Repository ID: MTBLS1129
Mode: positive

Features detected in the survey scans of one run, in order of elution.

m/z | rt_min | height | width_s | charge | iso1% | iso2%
220.099 | 3.17 | 6.9e3 | 3 | - | - | -
236.999 | 3.17 | 5.0e3 | 28 | - | - | -
204.105 | 3.17 | 1.4e4 | 2 | - | - | -
184.003 | 3.17 | 1.3e4 | 106 | - | - | -
123.040 | 3.18 | 1.2e4 | 131 | - | - | -
241.105 | 3.18 | 7.1e3 | 3 | - | - | -
477.306 | 3.19 | 5.9e3 | 2 | 2 | 58 | -
120.080 | 3.19 | 1.7e4 | 2 | 1 | 10 | -
192.102 | 3.19 | 1.6e4 | 2 | 1 | 13 | -
238.109 | 3.19 | 1.4e4 | 2 | - | - | -
147.537 | 3.19 | 1.2e4 | 2 | - | - | -
159.045 | 3.19 | 9.9e3 | 2 | - | - | -
138.531 | 3.19 | 8.0e3 | 2 | - | - | -
260.090 | 3.19 | 7.6e3 | 2 | - | - | -
317.083 | 3.19 | 7.3e3 | 3 | - | - | -
286.227 | 3.21 | 3.1e4 | 2 | 2 | 33 | -
576.070 | 3.23 | 5.7e3 | 3 | 2 | 100 | -
576.318 | 3.24 | 7.0e3 | 3 | - | - | -
791.420 | 3.24 | 6.7e3 | 2 | 2 | 55 | -
633.540 | 3.24 | 5.9e3 | 2 | - | - | -
791.680 | 3.24 | 4.9e3 | 2 | - | - | -
633.342 | 3.25 | 7.0e3 | 3 | 2 | 49 | -
232.169 | 3.25 | 5.8e3 | 2 | - | - | -
622.349 | 3.26 | 1.5e4 | 2 | 2 | 61 | -
259.203 | 3.26 | 2.1e4 | 2 | 1 | 15 | -
427.885 | 3.26 | 8.0e3 | 2 | 3 | 55 | -
641.319 | 3.26 | 6.0e3 | 3 | 1 | 32 | -
82.014 | 3.26 | 5.4e3 | 128 | - | - | -
239.966 | 3.27 | 7.3e3 | 13 | - | - | -
553.783 | 3.28 | 1.3e4 | 3 | 2 | 39 | -
553.531 | 3.28 | 1.1e4 | 3 | 2 | 75 | -
737.704 | 3.28 | 5.7e3 | 3 | 3 | 127 | -
231.908 | 3.29 | 5.6e3 | 30 | - | - | -
203.063 | 3.30 | 1.0e4 | 4 | - | - | -
299.108 | 3.30 | 2.0e4 | 2 | - | - | -
471.944 | 3.30 | 6.8e3 | 2 | 3 | 94 | -
279.092 | 3.31 | 7.9e3 | 2 | - | - | -
819.049 | 3.32 | 3.0e4 | 4 | - | - | -
744.960 | 3.32 | 2.0e4 | 2 | - | - | -
909.941 | 3.32 | 2.0e4 | 4 | - | - | -
910.052 | 3.32 | 1.9e4 | 4 | - | - | -
819.350 | 3.32 | 1.8e4 | 4 | - | - | -
909.829 | 3.32 | 1.8e4 | 4 | 3 | 89 | -
682.709 | 3.32 | 1.6e4 | 3 | - | - | -
910.272 | 3.32 | 1.3e4 | 3 | - | - | -
682.879 | 3.32 | 1.1e4 | 3 | - | - | -
819.552 | 3.32 | 6.8e3 | 4 | - | - | -
666.854 | 3.32 | 5.1e3 | 2 | 2 | 83 | -
744.681 | 3.32 | 3.1e4 | 3 | - | - | -
744.867 | 3.32 | 2.5e4 | 4 | - | - | -
910.385 | 3.32 | 7.4e3 | 4 | - | - | -
285.131 | 3.32 | 6.9e3 | 2 | - | - | -
683.042 | 3.32 | 6.3e3 | 3 | - | - | -
185.115 | 3.33 | 1.6e4 | 3 | - | - | -
743.387 | 3.33 | 5.9e3 | 3 | 3 | 72 | -
846.065 | 3.33 | 2.3e4 | 4 | - | - | -
769.425 | 3.33 | 2.1e4 | 3 | - | - | -
651.054 | 3.33 | 1.3e4 | 3 | - | - | -
939.848 | 3.33 | 1.1e4 | 4 | - | - | -
939.740 | 3.33 | 9.3e3 | 4 | - | - | -
651.211 | 3.33 | 7.7e3 | 3 | - | - | -
940.291 | 3.33 | 6.2e3 | 2 | - | - | -
705.142 | 3.34 | 2.8e4 | 4 | - | - | -
846.170 | 3.34 | 1.7e4 | 5 | - | - | -
705.477 | 3.34 | 1.2e4 | 4 | - | - | -
705.229 | 3.34 | 2.6e4 | 4 | - | - | -
846.371 | 3.34 | 9.6e3 | 3 | - | - | -
240.150 | 3.35 | 2.0e4 | 3 | - | - | -
536.280 | 3.36 | 2.0e4 | 2 | 2 | 57 | -
939.960 | 3.36 | 1.2e4 | 5 | - | - | -
940.299 | 3.36 | 6.5e3 | 5 | - | - | -
940.184 | 3.36 | 8.9e3 | 6 | - | - | -
940.070 | 3.37 | 1.1e4 | 6 | - | - | -
594.545 | 3.37 | 1.1e4 | 2 | 2 | 40 | -
279.096 | 3.37 | 8.0e3 | 3 | - | - | -
594.294 | 3.37 | 8.7e3 | 3 | 2 | 77 | -
239.969 | 3.37 | 6.9e3 | 3 | - | - | -
998.752 | 3.38 | 7.0e3 | 4 | - | - | -
566.564 | 3.38 | 8.2e3 | 2 | - | - | -
566.312 | 3.39 | 7.4e3 | 2 | 2 | 88 | -
726.915 | 3.39 | 6.6e3 | 2 | - | - | -
830.460 | 3.39 | 2.8e4 | 3 | - | - | -
755.055 | 3.39 | 2.7e4 | 2 | - | - | -
922.617 | 3.39 | 2.0e4 | 3 | - | - | -
922.396 | 3.39 | 1.8e4 | 3 | 3 | 93 | -
830.661 | 3.39 | 1.7e4 | 3 | - | - | -
692.301 | 3.39 | 9.7e3 | 4 | - | - | -
922.950 | 3.39 | 7.8e3 | 4 | - | - | -
656.155 | 3.39 | 6.0e3 | 2 | - | - | -
819.684 | 3.39 | 5.3e3 | 2 | - | - | -
692.473 | 3.39 | 5.3e3 | 3 | - | - | -
830.561 | 3.40 | 2.3e4 | 3 | - | - | -
922.506 | 3.40 | 1.9e4 | 4 | - | - | -
922.840 | 3.40 | 1.3e4 | 4 | - | - | -
998.559 | 3.40 | 6.3e3 | 3 | - | - | -
692.218 | 3.41 | 1.1e4 | 4 | - | - | -
991.314 | 3.41 | 7.6e3 | 4 | - | - | -
744.679 | 3.41 | 6.6e3 | 3 | - | - | -
625.928 | 3.42 | 5.3e3 | 2 | - | - | -
932.941 | 3.42 | 7.6e3 | 3 | - | - | -
